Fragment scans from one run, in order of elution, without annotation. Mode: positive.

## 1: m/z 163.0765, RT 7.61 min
105.036;979  115.961;296  128.966;276  163.077;999

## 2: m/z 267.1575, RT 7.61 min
95.084;247  100.125;36  109.106;254  123.079;50  149.094;208  165.059;200
171.138;186  181.158;21  183.097;204  186.988;186  190.073;93  208.138;168
209.122;43  231.147;161  233.016;150  236.149;100  245.975;276  245.997;90
249.157;215  251.238;140  265.128;229  267.154;999

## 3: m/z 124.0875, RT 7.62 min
87.945;182  91.059;217  107.060;345  107.105;195  124.088;999

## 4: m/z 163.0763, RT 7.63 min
96.935;211  102.052;290  105.036;999  109.104;255  115.963;216  116.969;242
136.073;282  142.086;295  146.051;255  163.080;594

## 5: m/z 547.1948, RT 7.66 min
233.080;189  337.106;999  337.209;56  338.110;208

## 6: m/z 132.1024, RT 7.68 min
79.079;113  86.097;586  87.099;120  97.009;111  98.006;145  99.897;50
100.017;308  107.942;78  109.021;237  110.983;122  111.019;214  112.018;231
113.968;109  115.962;103  116.975;109  119.027;92  120.026;350  126.971;86
127.988;32  128.977;29  132.103;999

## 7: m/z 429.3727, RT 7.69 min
85.101;542  118.090;553  133.104;659  133.160;680  145.121;627  159.118;744
161.135;882  166.087;595  175.138;638  189.123;467  189.224;521  209.082;521
217.088;489  239.195;616  244.174;680  245.228;563  253.195;648  281.225;500
296.255;467  317.241;669  325.288;489  354.344;754  359.310;521  367.200;701
371.942;691  373.116;489  375.982;563  377.275;500  393.358;510  411.362;542
412.401;500  413.338;638  413.379;733  414.366;712  427.304;744  427.353;999

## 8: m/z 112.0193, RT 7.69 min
96.099;227  97.013;795  98.002;579  99.014;999  100.862;216  101.016;477
106.016;636  110.017;545

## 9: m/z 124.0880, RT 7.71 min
104.064;29  111.094;29  124.088;999

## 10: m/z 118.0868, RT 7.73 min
114.963;201  118.087;999

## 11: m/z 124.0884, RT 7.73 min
89.966;312  116.948;140  124.086;999

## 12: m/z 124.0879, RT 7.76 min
79.056;495  124.088;999

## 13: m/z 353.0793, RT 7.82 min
75.026;662  96.023;606  97.101;370  98.989;786  113.080;539  113.097;67
114.093;606  117.072;438  127.101;730  131.088;651  138.063;213  153.114;539
179.069;584  210.133;382  227.238;348  228.042;460  233.086;629  234.085;763
238.025;618  243.221;517  245.234;539  273.150;303  285.787;168  293.259;550
299.037;494  305.173;348  313.288;797  331.308;326  332.317;359  333.220;539
334.298;359  335.193;348  335.313;483  337.249;797  351.213;999  353.082;449

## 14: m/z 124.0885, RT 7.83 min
96.040;198  107.062;75  124.088;999

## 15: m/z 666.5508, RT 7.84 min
80.948;162  100.873;180  131.101;169  145.124;961  159.134;301  175.135;214
190.997;169  200.118;259  217.182;197  225.154;225  233.074;166  245.141;204
245.175;218  255.192;273  256.161;197  258.166;225  276.842;218  279.182;242
280.123;232  290.230;166  293.892;214  325.195;176  337.100;788  338.117;166
351.107;228  351.200;232  353.078;999  354.078;294  355.077;204  389.251;190
407.303;245  443.372;176  447.240;221  577.491;190  664.430;190  666.545;304

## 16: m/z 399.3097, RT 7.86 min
97.066;276  115.837;333  127.074;73  227.166;286  249.191;182  259.164;203
261.097;239  276.925;208  287.167;291  289.259;125  299.157;229  316.814;245
318.834;31  345.243;224  354.288;177  361.247;161  372.019;297  375.235;182
382.389;260  397.263;208  397.326;156  397.374;250  399.306;999

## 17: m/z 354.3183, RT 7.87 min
91.027;212  95.094;375  96.046;279  97.050;369  111.117;285  113.078;369
117.079;327  129.997;266  145.104;279  169.038;266  182.866;230  185.058;563
187.005;272  190.937;442  233.903;236  234.271;260  242.998;266  251.279;236
266.826;388  267.028;224  271.254;345  278.249;248  285.031;309  287.018;388
301.279;260  306.101;236  307.971;315  309.270;375  313.289;303  313.346;254
315.839;363  327.820;291  331.308;297  332.316;224  352.229;285  354.321;999

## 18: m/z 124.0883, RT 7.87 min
104.104;268  124.088;999

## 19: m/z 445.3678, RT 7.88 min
107.074;358  109.066;327  117.092;308  132.104;506  133.105;456  151.115;364
163.985;376  171.120;351  173.090;327  207.078;364  209.134;364  233.080;999
234.080;333  236.091;426  237.112;345  264.985;432  281.195;321  289.299;308
308.952;284  313.290;339  317.211;314  321.124;358  345.187;308  381.348;284
391.220;339  399.362;339  409.118;321  409.345;284  410.349;308  424.363;321
425.347;351  427.365;395  428.358;351  429.362;333  443.336;579  445.370;679

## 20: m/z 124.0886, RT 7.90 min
94.085;133  117.887;76  124.087;999

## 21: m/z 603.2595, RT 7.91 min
117.096;154  137.137;119  162.994;148  175.138;135  195.994;146  204.150;148
233.177;139  235.063;112  247.921;104  249.150;106  253.144;143  261.112;194
262.113;218  287.126;130  291.125;168  295.982;110  314.261;119  316.001;119
316.287;121  324.836;110  338.108;329  341.308;112  351.141;146  355.130;104
365.136;999  366.137;159  366.196;112  396.071;106  413.011;106  421.249;141
423.348;123  457.296;104  518.664;132  565.751;132  578.341;104  588.207;130

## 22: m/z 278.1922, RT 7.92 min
92.951;161  105.073;164  106.073;155  118.096;60  145.099;51  149.024;215
149.053;179  155.066;182  155.088;125  179.085;188  181.088;170  190.910;188
191.085;137  192.103;209  202.077;89  203.084;131  204.094;143  205.111;370
207.118;140  212.001;152  217.006;119  217.750;66  218.044;63  218.106;206
233.135;295  233.970;146  234.131;179  235.953;164  238.968;143  278.192;999

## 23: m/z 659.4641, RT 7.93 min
99.086;219  100.083;191  103.077;179  115.076;356  117.091;999  133.089;285
157.090;199  157.123;344  166.131;236  175.134;549  186.123;356  204.156;387
206.149;253  215.147;296  217.179;174  233.173;435  237.091;174  244.166;455
270.701;285  273.187;501  290.739;185  293.205;176  302.215;341  320.754;199
331.225;268  349.206;196  367.273;182  389.253;273  408.317;213  420.262;219
447.294;327  465.349;176  505.333;299  598.511;196  601.779;182  659.456;205

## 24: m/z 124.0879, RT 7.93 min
79.051;246  104.928;295  115.014;242  124.088;999

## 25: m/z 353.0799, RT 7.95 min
75.024;336  98.987;291  99.058;418  109.100;559  117.072;447  118.090;395
125.081;306  131.089;343  137.098;432  139.158;455  147.082;291  156.052;350
163.002;507  184.977;403  195.121;425  203.141;388  219.031;298  220.145;350
267.015;559  292.269;298  295.859;336  301.300;276  308.202;283  313.299;365
329.139;276  331.300;924  332.308;738  332.353;373  333.224;276  335.375;261
338.283;462  341.699;410  350.884;261  351.177;738  351.215;999  353.081;671

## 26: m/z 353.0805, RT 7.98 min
82.086;122  99.082;291  102.042;178  103.942;291  105.074;230  117.076;324
125.137;249  135.089;225  139.095;206  147.084;272  151.103;277  154.109;324
156.990;239  189.014;145  236.213;192  240.217;220  249.113;253  251.273;277
257.034;286  272.986;174  291.790;145  310.159;202  310.681;174  313.297;183
319.300;235  328.963;113  329.179;188  331.308;999  331.817;145  331.853;188
334.168;145  334.353;164  337.304;249  346.696;239  351.178;150  351.219;558

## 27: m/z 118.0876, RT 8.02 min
101.028;117  102.990;119  118.088;999

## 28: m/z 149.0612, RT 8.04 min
105.036;231  105.058;29  114.955;90  116.976;104  144.126;96  149.061;999

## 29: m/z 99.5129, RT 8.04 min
88.006;939  96.011;999  97.961;590  98.010;969

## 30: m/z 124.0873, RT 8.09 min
124.040;228  124.089;999

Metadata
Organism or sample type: Homo sapiens
Mass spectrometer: maXis
Preparation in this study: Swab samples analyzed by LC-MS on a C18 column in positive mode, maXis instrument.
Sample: method: C18 column, positive mode, maXis; material: skin swab, hand
Title: Surferbiome London
Tags: surferbiome, american gut
